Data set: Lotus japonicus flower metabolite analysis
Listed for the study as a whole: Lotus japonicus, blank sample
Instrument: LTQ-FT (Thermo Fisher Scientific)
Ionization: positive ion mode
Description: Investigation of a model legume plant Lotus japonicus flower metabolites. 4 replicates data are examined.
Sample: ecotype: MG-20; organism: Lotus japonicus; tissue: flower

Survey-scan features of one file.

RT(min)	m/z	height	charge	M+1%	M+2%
44.12	685.268	3.6e3	-	-	-
44.14	680.312	1.8e4	1	36	-
44.14	1260.515	3.3e3	-	-	-
44.16	804.385	1.5e4	1	36	-
44.16	787.360	7.5e3	-	-	-
44.16	250.209	3.1e3	-	-	-
44.16	595.152	2.4e3	-	-	-
44.19	1258.511	7.1e3	1	77	-
44.19	1424.645	4.9e3	-	-	-
44.19	223.440	3.5e3	-	-	-
44.21	712.322	4.8e3	2	107	-
44.21	1026.468	4.2e3	1	61	-
44.23	1241.484	1.5e4	1	68	-
44.23	388.254	3.7e3	-	-	-
44.24	1249.451	8.6e3	1	51	-
44.24	1098.381	7.8e3	-	-	-
44.24	609.279	4.3e3	-	-	-
44.24	1076.348	4.1e3	-	-	-
44.24	936.390	3.7e3	-	-	-
44.24	300.201	3.6e3	-	-	-
44.26	547.309	1.7e4	-	-	-
44.26	525.327	4.6e3	-	-	-
44.26	284.206	4.1e3	-	-	-
44.28	266.232	1.4e4	-	-	-
44.28	984.406	7.0e3	-	-	-
44.28	354.191	6.5e3	-	-	-
44.28	271.187	6.2e3	-	-	-
44.28	1043.394	4.2e3	-	-	-
44.29	1230.479	1.1e4	1	70	-
44.29	1075.344	6.7e3	-	-	-
44.29	1099.384	5.3e3	-	-	-
44.29	580.333	3.2e3	-	-	-
44.31	1213.454	1.2e4	1	79	-
44.31	1235.436	3.4e3	-	-	-
44.33	1423.641	7.2e3	-	-	-
44.33	1042.390	6.0e3	-	-	-
44.33	224.185	4.2e3	-	-	-
44.33	985.409	3.8e3	-	-	-
44.34	1135.501	3.4e3	-	-	-
44.34	774.374	3.1e3	-	-	-
44.34	1221.991	2.8e3	-	-	-
44.34	223.436	2.6e3	-	-	-
44.34	267.236	2.5e3	-	-	-
44.34	1425.648	2.4e3	-	-	-
44.39	223.437	2.8e3	-	-	-
44.42	252.216	3.7e3	-	-	-
44.42	1139.601	2.5e3	-	-	-
44.44	1129.344	2.3e3	-	-	-
44.48	1093.355	7.1e3	1	50	-
44.48	295.267	3.5e3	-	-	-
44.49	577.142	2.4e3	-	-	-
44.51	1133.347	6.3e3	1	80	-
44.51	252.216	4.6e3	-	-	-
44.51	1158.402	3.4e3	-	-	-
44.51	1149.312	2.3e3	-	-	-
44.54	595.166	1.8e4	-	-	-
44.54	271.187	6.2e3	-	-	-
44.54	522.254	2.4e3	-	-	-
44.57	818.402	3.6e3	-	-	-
44.61	627.322	8.1e3	-	-	-
44.61	649.304	3.3e3	-	-	-
44.61	250.209	3.0e3	-	-	-
44.64	644.349	2.0e4	1	36	-
44.64	936.349	7.6e3	1	49	-
44.64	578.159	5.0e3	-	-	-
44.64	344.228	3.8e3	-	-	-
44.64	295.267	3.7e3	-	-	-
44.64	498.190	3.3e3	-	-	-
44.66	594.312	9.6e3	1	30	-
44.66	271.187	5.1e3	-	-	-
44.66	388.254	2.7e3	-	-	-
44.68	730.349	9.9e3	1	34	-
44.68	600.359	8.7e3	-	-	-
44.71	1230.446	2.8e3	-	-	-
44.73	284.206	4.2e3	-	-	-
44.73	652.281	3.7e3	-	-	-
44.73	532.239	3.6e3	-	-	-
44.73	224.185	3.5e3	-	-	-
44.75	577.155	1.8e4	-	-	-
44.75	596.169	5.8e3	-	-	-
44.77	945.338	9.4e3	1	58	-
44.77	252.216	4.9e3	-	-	-
44.77	985.330	4.9e3	-	-	-
44.77	795.344	3.3e3	-	-	-
44.81	300.201	3.3e3	-	-	-
44.81	256.175	2.6e3	-	-	-
44.85	1268.629	4.8e3	1	77	-
44.85	936.370	3.7e3	-	-	-
44.87	892.396	2.9e3	-	-	-
44.87	506.296	2.5e3	-	-	-
44.90	692.352	4.2e3	-	-	-
44.91	600.359	1.2e4	1	26	-
44.91	1259.603	4.7e3	-	-	-
44.91	599.137	2.4e3	-	-	-
44.93	271.187	5.5e3	-	-	-
44.93	583.332	4.6e3	-	-	-
44.95	542.353	1.0e4	-	-	-
44.97	1247.607	5.7e3	1	65	-
44.98	252.217	3.9e3	-	-	-
44.98	1253.616	3.4e3	-	-	-
44.98	1321.986	2.8e3	-	-	-
45.00	1207.575	7.0e3	-	-	-
45.00	328.233	3.6e3	-	-	-
45.00	284.206	3.6e3	-	-	-
45.02	522.254	6.0e3	-	-	-
45.08	1113.544	2.8e3	-	-	-
45.10	252.216	6.6e3	-	-	-
45.12	271.187	5.6e3	-	-	-
45.13	249.206	9.2e3	-	-	-
45.15	522.291	5.0e3	-	-	-
45.17	730.348	5.2e3	-	-	-
45.17	754.329	3.6e3	-	-	-
45.18	252.217	4.5e3	-	-	-
45.18	666.334	2.7e3	-	-	-
45.18	1301.504	2.5e3	-	-	-
45.22	668.276	1.4e4	1	35	-
45.22	429.176	8.8e3	-	-	-
45.24	446.202	9.6e3	-	-	-
45.28	207.158	3.4e3	-	-	-
45.30	1301.117	1.5e4	-	-	-
45.30	673.273	7.4e3	-	-	-
45.32	1281.088	1.6e4	1	100	-
45.32	1261.366	3.9e3	2	107	-
45.33	1282.595	8.6e3	-	-	-
45.33	1345.602	8.1e3	-	-	-
45.33	1268.624	4.8e3	-	-	-
45.33	1261.825	4.0e3	-	-	-
45.33	1261.912	3.4e3	-	-	-
45.35	1301.618	1.7e4	2	84	-
45.35	1280.555	1.3e4	2	159	-
45.35	1115.527	1.1e4	1	75	-
45.35	826.312	1.0e4	-	-	-
45.35	1279.047	8.6e3	2	79	-
45.35	1309.629	8.0e3	2	209	-
45.35	1288.545	5.8e3	-	-	-
45.35	1270.535	5.7e3	2	76	-
45.35	1262.697	4.5e3	-	-	-
45.35	224.185	4.4e3	-	-	-
45.35	1261.284	3.6e3	2	162	-
45.35	1262.230	3.4e3	2	81	-
45.36	1299.532	1.7e4	1	53	-
45.36	632.800	1.5e4	-	-	-
45.36	1284.067	1.0e4	1	70	-
45.36	507.150	7.7e3	-	-	-
45.36	1264.645	4.3e3	-	-	-
45.38	1306.643	1.5e4	1	68	-
45.38	1315.505	1.4e4	1	105	-
45.38	1289.574	9.3e3	2	104	-
45.38	681.257	6.0e3	-	-	-
45.38	1306.552	5.4e3	-	-	-
45.39	1272.575	2.0e4	2	122	-
45.39	953.389	5.5e3	-	-	-
45.39	1261.693	5.4e3	3	122	-
45.39	1262.832	4.4e3	-	-	-
45.41	1099.532	1.7e4	1	63	-
45.41	1345.539	1.6e4	1	71	-
45.41	1254.649	1.4e4	1	65	45
45.41	1278.547	9.5e3	-	-	-
45.41	1272.103	8.8e3	-	-	-
45.43	632.283	5.5e3	-	-	-
45.44	271.187	7.2e3	-	-	-
45.44	1305.548	6.3e3	-	-	-
45.47	605.315	6.2e3	-	-	-
45.49	266.232	1.5e4	-	-	-
45.49	249.205	1.5e4	-	-	-
45.51	583.332	1.5e4	1	23	-
45.51	300.201	3.9e3	-	-	-
45.52	520.275	3.8e3	-	-	-
45.54	252.216	5.3e3	-	-	-
45.56	256.175	2.6e3	-	-	-
45.57	328.233	4.8e3	-	-	-
45.59	446.202	4.9e3	-	-	-
45.59	388.254	3.5e3	-	-	-
45.59	617.148	2.7e3	-	-	-
45.61	207.159	3.4e3	-	-	-
45.61	1309.608	3.3e3	-	-	-
45.62	294.263	2.0e4	1	18	-
45.62	252.217	5.9e3	-	-	-
45.64	579.134	6.1e3	-	-	-
45.64	284.207	4.5e3	-	-	-
45.64	528.211	4.3e3	-	-	-
45.64	596.165	4.1e3	-	-	-
45.64	429.175	4.0e3	-	-	-
45.64	1122.605	3.6e3	-	-	-
45.64	344.228	3.6e3	-	-	-
45.71	594.312	8.1e3	1	52	-
45.71	566.151	3.8e3	-	-	-
45.72	894.374	6.1e3	1	39	-
45.72	284.206	4.8e3	-	-	-
45.74	702.391	4.8e3	-	-	-
45.74	1221.990	2.8e3	-	-	-
45.76	1323.623	4.7e3	-	-	-
45.77	962.328	7.4e3	1	56	-
45.77	388.254	2.7e3	-	-	-
45.79	1265.575	2.7e3	-	-	-
45.81	828.385	3.3e3	-	-	-
45.83	1264.596	7.2e3	1	59	-
45.83	1269.553	4.2e3	-	-	-
45.84	295.267	4.0e3	-	-	-
45.86	730.349	5.1e3	-	-	-
45.86	596.327	3.7e3	-	-	-
45.88	624.790	4.8e3	-	-	-
45.90	294.263	2.0e4	-	-	-
45.90	820.453	5.6e3	-	-	-
45.91	846.317	5.9e3	-	-	-
45.91	328.233	4.0e3	-	-	-
45.93	207.159	3.1e3	-	-	-
45.93	647.271	2.6e3	-	-	-
45.96	284.206	4.9e3	-	-	-
45.96	1077.548	4.2e3	-	-	-
45.96	224.185	3.4e3	-	-	-
45.96	1310.611	3.1e3	-	-	-
45.98	239.148	2.3e3	-	-	-
46.00	487.253	2.6e3	-	-	-
46.00	240.180	2.3e3	-	-	-
46.02	897.280	1.2e4	1	49	15
46.02	937.272	7.8e3	1	50	-
46.02	328.233	3.7e3	-	-	-
46.02	1309.607	3.0e3	-	-	-
46.02	628.365	2.6e3	-	-	-
46.02	522.291	2.6e3	-	-	-
46.03	552.301	6.8e3	-	-	-
46.03	252.216	4.7e3	-	-	-
46.03	344.228	4.0e3	-	-	-
46.03	665.246	3.5e3	-	-	-
46.03	611.327	3.4e3	-	-	-
46.03	224.185	3.1e3	-	-	-
46.05	633.309	1.1e4	1	34	-
46.05	649.274	3.8e3	-	-	-
46.05	953.239	2.8e3	-	-	-
46.05	250.209	2.8e3	-	-	-
46.07	593.317	1.2e4	1	41	-
46.09	294.260	4.5e3	-	-	-
46.09	1108.589	3.5e3	-	-	-
46.09	300.201	3.4e3	-	-	-
46.10	1268.628	9.8e3	-	-	-
46.10	271.187	6.9e3	-	-	-
46.10	1270.637	3.3e3	-	-	-
46.12	1207.576	1.3e4	1	65	20
46.12	284.206	4.5e3	-	-	-
46.12	1120.562	4.1e3	-	-	-
46.14	271.187	6.6e3	-	-	-
46.14	252.216	6.1e3	-	-	-
46.14	592.166	4.7e3	-	-	-
46.14	388.254	2.8e3	-	-	-
46.15	267.236	3.3e3	-	-	-
46.19	730.349	5.7e3	-	-	-
46.20	592.296	5.8e3	-	-	-
46.20	1105.542	3.2e3	-	-	-
46.24	934.332	8.2e3	1	53	-
46.24	1335.554	5.1e3	1	102	-
46.24	1137.507	2.8e3	-	-	-
46.25	1119.559	8.8e3	-	-	-
46.25	548.312	5.7e3	-	-	-
46.25	300.201	4.1e3	-	-	-
46.25	957.504	4.1e3	-	-	-
46.25	223.442	2.7e3	-	-	-
46.25	1115.477	2.6e3	-	-	-
46.25	1274.521	2.3e3	-	-	-
46.27	1273.583	1.9e4	1	62	31
46.27	507.316	1.0e4	-	-	-
46.27	328.233	3.5e3	-	-	-
46.28	1269.631	7.2e3	-	-	-
46.28	1111.368	5.8e3	-	-	-
46.28	645.278	5.3e3	2	62	-
46.30	547.309	1.8e4	-	-	-
46.32	224.185	4.0e3	-	-	-
46.34	876.292	4.7e3	-	-	-
46.34	224.185	3.5e3	-	-	-
46.37	250.209	3.1e3	-	-	-
46.41	1237.586	1.3e4	1	72	-
46.41	252.216	5.1e3	-	-	-
46.43	1128.392	1.3e4	1	68	-
46.43	266.231	6.2e3	-	-	-
46.43	267.235	3.3e3	-	-	-
46.45	689.249	7.6e3	-	-	-
46.45	471.220	5.9e3	-	-	-
46.45	271.187	5.8e3	-	-	-
46.46	696.361	4.7e3	-	-	-
46.46	506.296	4.6e3	-	-	-
46.46	673.266	3.9e3	-	-	-
46.48	652.317	2.7e3	-	-	-
46.50	466.265	9.2e3	-	-	-
46.50	328.233	4.0e3	-	-	-
46.52	207.159	3.4e3	-	-	-
46.52	1353.635	3.3e3	1	57	-
46.53	1262.617	2.0e4	1	60	28
46.53	250.209	3.8e3	-	-	-
46.53	710.395	3.2e3	-	-	-
46.57	252.216	5.8e3	-	-	-
46.57	1267.572	5.5e3	-	-	-
46.57	937.478	4.3e3	-	-	-
46.57	502.264	3.7e3	-	-	-
46.58	1231.575	5.2e3	-	-	-
46.58	522.291	5.1e3	-	-	-
46.58	284.206	5.0e3	-	-	-
46.60	760.397	4.2e3	-	-	-
46.62	224.185	3.0e3	-	-	-
46.65	283.175	2.4e3	-	-	-
46.67	1237.585	1.3e4	1	66	26
46.67	641.374	5.4e3	-	-	-
46.67	776.333	3.7e3	-	-	-
46.67	934.334	2.5e3	-	-	-
46.68	628.354	7.4e3	1	37	-
46.72	1128.392	1.2e4	1	76	-
46.72	758.380	3.6e3	-	-	-
46.72	223.442	2.5e3	-	-	-
46.72	595.166	2.4e3	-	-	-
46.75	271.187	5.2e3	-	-	-
46.77	239.149	2.9e3	-	-	-
46.79	267.235	2.7e3	-	-	-
46.80	300.201	4.0e3	-	-	-
46.82	1105.543	8.4e3	1	52	-
46.82	271.187	5.4e3	-	-	-
46.82	945.504	3.7e3	-	-	-
46.82	1018.391	2.6e3	-	-	-
46.84	252.216	5.1e3	-	-	-
46.85	666.333	2.0e4	1	32	-
46.85	295.267	4.4e3	-	-	-
46.89	671.288	3.6e3	-	-	-
46.91	826.370	1.1e4	1	43	-
46.91	252.216	4.5e3	-	-	-
46.91	649.306	3.5e3	-	-	-
46.91	505.264	3.3e3	-	-	-
46.91	642.272	2.6e3	-	-	-
46.92	1262.617	8.1e3	1	71	-
46.92	1337.638	5.9e3	1	65	-
46.92	735.304	5.6e3	-	-	-
46.92	1267.572	5.2e3	1	72	-
46.94	271.188	7.7e3	-	-	-
46.94	284.206	4.6e3	-	-	-
46.94	250.209	3.4e3	-	-	-
46.94	802.291	3.3e3	-	-	-
46.98	713.323	1.1e4	1	30	-
47.01	1133.537	6.8e3	1	63	-
47.02	504.280	5.6e3	-	-	-
47.02	730.327	3.0e3	-	-	-
47.04	1261.585	1.8e4	1	61	37
47.04	252.217	5.7e3	-	-	-
47.04	570.312	2.5e3	-	-	-
47.06	1111.367	5.3e3	1	58	-
47.06	631.296	4.1e3	-	-	-
47.06	520.275	3.9e3	-	-	-
47.06	284.206	3.8e3	-	-	-
47.08	553.285	6.0e3	-	-	-
47.08	295.267	4.3e3	-	-	-
47.13	1036.389	6.0e3	-	-	-
47.13	758.379	3.9e3	-	-	-
47.13	267.236	3.2e3	-	-	-
47.18	271.188	5.7e3	-	-	-
47.18	1221.991	2.8e3	-	-	-
47.19	388.254	2.8e3	-	-	-
47.19	1141.539	2.6e3	-	-	-
47.21	522.291	4.5e3	-	-	-
47.23	1119.558	1.4e4	1	51	-
47.23	266.232	1.4e4	-	-	-
47.23	638.208	3.2e3	-	-	-
47.24	547.309	5.9e3	-	-	-
47.24	526.330	5.8e3	-	-	-
47.24	1105.579	4.3e3	-	-	-
47.24	256.175	2.6e3	-	-	-
47.26	752.333	7.5e3	1	41	-
47.28	701.233	4.8e3	-	-	-
47.28	572.249	2.5e3	-	-	-
47.30	685.267	8.4e3	-	-	-
47.30	889.426	7.2e3	-	-	-
47.30	526.322	2.8e3	-	-	-
47.31	906.453	1.5e4	1	50	-
47.31	1265.581	8.8e3	1	63	-
47.31	542.353	6.3e3	-	-	-
47.31	284.206	3.8e3	-	-	-
47.31	911.409	3.7e3	-	-	-
47.31	505.312	3.0e3	-	-	-
47.31	267.236	2.5e3	-	-	-
47.33	295.267	2.7e3	-	-	-
47.35	1353.633	3.1e3	-	-	-
47.35	682.318	2.9e3	-	-	-
47.36	1335.624	4.1e3	-	-	-
47.40	207.159	3.2e3	-	-	-
47.41	1354.668	5.2e3	-	-	-
47.45	294.264	1.5e4	1	22	-
47.47	451.290	1.0e4	-	-	-
47.47	473.272	8.1e3	-	-	-
47.47	271.187	5.1e3	-	-	-
47.47	1360.624	3.8e3	-	-	-
47.48	489.237	3.1e3	-	-	-
47.50	943.525	6.6e3	1	61	-
47.50	602.259	5.3e3	-	-	-
47.50	252.216	5.0e3	-	-	-
47.50	744.379	2.7e3	-	-	-
47.52	1359.621	5.2e3	-	-	-
47.52	505.284	4.6e3	-	-	-
47.52	509.236	3.8e3	-	-	-
47.52	607.215	3.0e3	-	-	-
47.52	300.201	2.8e3	-	-	-
47.53	1121.996	2.5e3	-	-	-
47.55	854.437	5.9e3	-	-	-
47.57	504.280	1.7e4	-	-	-
47.57	1006.392	4.0e3	-	-	-
47.58	1106.584	4.5e3	-	-	-
